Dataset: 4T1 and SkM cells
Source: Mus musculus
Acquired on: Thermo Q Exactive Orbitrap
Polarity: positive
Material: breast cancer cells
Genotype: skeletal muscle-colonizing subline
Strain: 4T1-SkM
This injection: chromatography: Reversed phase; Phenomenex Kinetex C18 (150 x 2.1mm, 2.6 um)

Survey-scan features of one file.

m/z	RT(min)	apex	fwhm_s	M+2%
170.096	0.97	1.6e6	76	-
233.149	0.97	5.4e5	2	-
79.018	0.98	8.0e5	49	-
239.102	0.98	6.0e5	1	-
219.134	0.98	4.9e5	2	-
283.164	0.99	5.6e5	2	-
88.023	1.00	7.0e5	49	-
98.512	1.02	1.6e6	47	-
113.964	1.02	1.0e6	53	-
208.119	1.02	5.4e5	1	-
132.102	1.02	9.9e7	2	-
86.096	1.02	1.8e7	2	-
282.191	1.05	7.8e5	1	-
81.520	1.07	1.0e6	6	-
173.078	1.08	5.3e5	2	-
81.520	1.10	9.4e5	1	-
269.113	1.10	5.7e5	2	-
282.191	1.11	5.1e5	2	-
203.139	1.11	1.1e6	2	-
189.123	1.12	2.2e6	2	-
81.520	1.12	1.1e6	3	-
253.118	1.16	1.3e6	2	-
81.520	1.17	1.1e6	3	-
102.535	1.20	1.0e6	53	-
167.013	1.24	4.2e6	49	-
143.997	1.24	1.3e6	52	-
182.985	1.27	1.5e6	52	-
163.133	1.27	9.1e5	66	-
125.986	1.28	2.2e6	52	-
158.961	1.28	5.9e5	48	-
90.526	1.32	5.8e6	48	-
102.034	1.36	1.2e7	53	-
81.520	1.36	1.2e6	7	-
111.039	1.39	2.7e6	12	-
166.086	1.40	3.5e7	2	-
120.081	1.40	2.3e7	2	-
99.531	1.40	3.5e6	51	-
212.143	1.47	6.7e5	76	-
139.982	1.49	6.2e5	47	-
81.520	1.50	1.2e6	2	-
295.129	1.54	8.6e5	2	-
219.134	1.59	1.3e6	2	-
220.118	1.63	2.7e6	2	-
99.512	1.67	7.7e5	6	-
223.108	1.68	2.2e6	1	-
120.081	1.68	7.3e5	2	-
638.807	1.68	5.8e5	1	-
175.139	1.68	5.2e5	1	-
323.200	1.69	9.2e5	1	-
237.124	1.69	8.9e5	1	-
203.139	1.70	8.1e5	1	-
189.124	1.70	6.1e5	1	-
233.150	1.70	5.4e5	1	-
81.521	1.70	9.1e5	6	-
204.160	1.70	7.4e5	1	-
232.155	1.71	3.7e6	1	-
253.118	1.71	8.7e5	1	-
153.139	1.71	7.2e5	2	-
229.155	1.72	7.8e5	2	-
205.097	1.72	8.4e6	1	-
188.071	1.72	6.3e6	1	-
231.171	1.72	8.3e5	2	-
261.145	1.72	4.9e5	2	-
262.201	1.73	1.7e6	1	-
278.196	1.73	1.1e6	1	-
769.152	1.73	8.6e5	2	-
705.056	1.73	8.3e5	1	-
650.899	1.73	6.6e5	1	-
245.186	1.74	1.4e6	2	-
130.159	1.76	9.1e6	2	-
279.170	1.76	1.2e6	2	-
114.091	1.76	2.2e6	1	-
124.087	1.76	7.5e5	11	-
115.964	1.76	5.9e5	10	-
97.991	1.77	1.2e6	54	-
149.023	1.77	6.7e5	2	-
156.991	1.77	5.1e6	8	38
139.018	1.77	4.3e6	5	-
170.118	1.77	3.6e6	2	-
188.128	1.77	2.3e6	1	-
154.990	1.77	2.1e6	10	-
210.110	1.77	1.5e6	1	-
142.123	1.77	1.1e6	2	-
167.999	1.77	6.6e5	8	-
198.017	1.77	6.5e5	9	-
195.994	1.77	5.1e5	5	-
215.125	1.77	4.9e5	2	-
124.112	1.77	4.8e5	1	-
81.520	1.78	9.1e5	3	-
113.017	1.78	8.8e5	9	-
153.993	1.78	5.5e5	4	-
110.020	1.78	4.5e6	11	-
139.988	1.78	3.1e6	9	37
111.522	1.78	1.4e6	5	-
184.986	1.78	1.4e6	9	40
180.044	1.78	5.3e5	8	-
111.020	1.79	1.6e7	10	-
112.018	1.79	6.5e6	10	-
122.547	1.79	3.5e6	12	-
109.522	1.79	1.5e6	10	-
